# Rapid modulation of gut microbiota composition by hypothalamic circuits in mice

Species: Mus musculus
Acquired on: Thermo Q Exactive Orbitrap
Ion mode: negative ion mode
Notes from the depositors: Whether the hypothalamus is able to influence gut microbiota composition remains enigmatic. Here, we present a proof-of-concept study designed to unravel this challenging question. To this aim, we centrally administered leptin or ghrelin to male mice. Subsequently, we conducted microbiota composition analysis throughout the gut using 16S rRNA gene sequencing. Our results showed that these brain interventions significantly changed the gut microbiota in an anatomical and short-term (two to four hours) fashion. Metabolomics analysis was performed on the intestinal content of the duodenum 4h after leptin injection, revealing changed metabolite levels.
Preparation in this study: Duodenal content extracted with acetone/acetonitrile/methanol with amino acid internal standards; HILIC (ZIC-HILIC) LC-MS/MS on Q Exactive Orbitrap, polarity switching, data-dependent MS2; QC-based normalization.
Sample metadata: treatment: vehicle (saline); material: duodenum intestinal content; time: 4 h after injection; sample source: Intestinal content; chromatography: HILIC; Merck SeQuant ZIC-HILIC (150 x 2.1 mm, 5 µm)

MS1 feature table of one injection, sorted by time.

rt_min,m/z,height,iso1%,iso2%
8.73,91.0233,4.2e4,-,-
8.78,294.6014,7.5e5,30,-
8.78,124.0164,2.7e5,-,-
8.78,440.2515,2.7e5,-,-
8.78,125.9301,5.1e4,-,-
8.84,393.1907,5.7e5,-,-
8.84,429.2357,5.2e5,24,-
8.84,498.2924,3.8e5,29,-
8.84,612.3324,3.7e5,-,-
8.84,425.1631,2.9e5,-,-
8.84,90.9805,2.6e5,-,-
8.84,389.1867,2.0e5,-,-
8.84,542.2825,7.9e4,-,-
8.84,558.2946,6.7e4,-,-
8.89,450.2122,7.7e5,-,-
8.89,578.3018,7.5e5,-,-
8.89,211.0021,4.7e5,-,-
8.89,68.9958,4.3e5,-,-
8.89,473.2613,2.5e5,-,-
8.89,394.1754,2.5e5,-,-
8.89,472.2773,2.4e5,-,-
8.89,508.2535,1.6e5,-,-
8.89,350.1741,1.6e5,-,-
8.89,288.6198,1.3e5,-,-
8.89,387.1713,1.2e5,-,-
8.89,465.2120,1.2e5,-,-
8.89,176.0437,8.5e4,-,-
8.94,431.2512,8.3e5,17,-
8.94,308.1383,8.1e5,13,29
8.94,272.1614,7.7e5,-,-
8.94,467.2277,5.8e5,-,-
8.94,181.0726,3.2e5,-,-
8.94,192.0345,3.0e5,-,-
8.94,245.0071,2.6e5,-,-
8.94,304.1339,2.3e5,-,-
8.94,445.2306,2.1e5,-,-
8.94,248.0343,2.1e5,-,-
8.94,461.2072,2.0e5,-,-
8.94,340.1109,2.0e5,-,-
8.94,313.1517,1.9e5,-,-
8.94,469.2242,1.6e5,-,-
8.94,228.0106,1.6e5,-,-
8.94,174.0466,1.6e5,-,-
8.94,369.2148,1.6e5,-,-
8.94,245.9843,1.4e5,-,-
8.94,348.0878,8.1e4,-,-
8.94,405.1914,7.3e4,-,-
8.94,183.0052,6.0e4,-,-
8.94,124.0416,4.6e4,-,-
9.00,348.1602,8.1e5,-,-
9.00,566.3471,7.1e5,39,-
9.00,384.1369,6.2e5,-,-
9.00,428.2517,5.1e5,-,-
9.00,386.1335,2.5e5,-,-
9.00,464.2280,2.1e5,45,-
9.00,80.9714,1.9e5,-,-
9.00,458.2622,1.6e5,-,-
9.00,285.0615,1.2e5,-,-
9.00,289.0690,1.1e5,-,-
9.00,91.0146,9.7e4,-,-
9.00,118.0061,5.3e4,-,-
9.00,192.0676,4.6e4,-,-
9.05,301.0961,4.9e5,-,-
9.05,362.1394,2.7e5,-,-
9.05,182.9981,1.3e5,-,-
9.05,494.2382,1.1e5,-,-
9.05,141.9249,4.7e4,-,-
9.11,338.1490,9.5e5,-,-
9.11,302.1721,9.3e5,17,-
9.11,154.0588,5.2e5,-,-
9.11,217.1199,4.2e5,-,-
9.11,340.1459,2.9e5,-,-
9.11,552.2842,2.0e5,-,-
9.11,284.1615,1.3e5,-,-
9.11,201.0179,9.5e4,-,-
9.11,320.1385,7.6e4,-,-
9.11,177.0414,7.5e4,-,-
9.16,352.1648,9.4e5,16,34
9.16,186.0184,4.6e5,-,-
9.16,80.9722,4.2e5,-,-
9.16,221.9034,2.6e5,-,-
9.16,194.0135,1.3e5,-,-
9.16,453.2122,1.2e5,-,-
9.16,288.1566,6.5e4,-,-
9.16,80.9685,5.5e4,-,-
9.16,221.8429,5.4e4,-,-
9.16,88.0045,4.6e4,-,-
9.22,219.0460,9.6e5,-,-
9.22,527.0495,6.4e5,26,-
9.22,175.0063,1.7e5,-,-
9.27,215.0222,5.4e5,-,-
9.27,295.1066,2.9e5,-,-
9.27,192.0387,1.5e5,-,-
9.27,314.1721,1.5e5,-,-
9.27,91.9908,9.8e4,-,-
9.27,93.0101,6.3e4,-,-
9.32,223.0861,8.7e5,-,-
9.32,74.9404,6.9e5,-,-
9.32,82.9794,3.9e5,-,-
9.32,242.0519,2.8e5,-,-
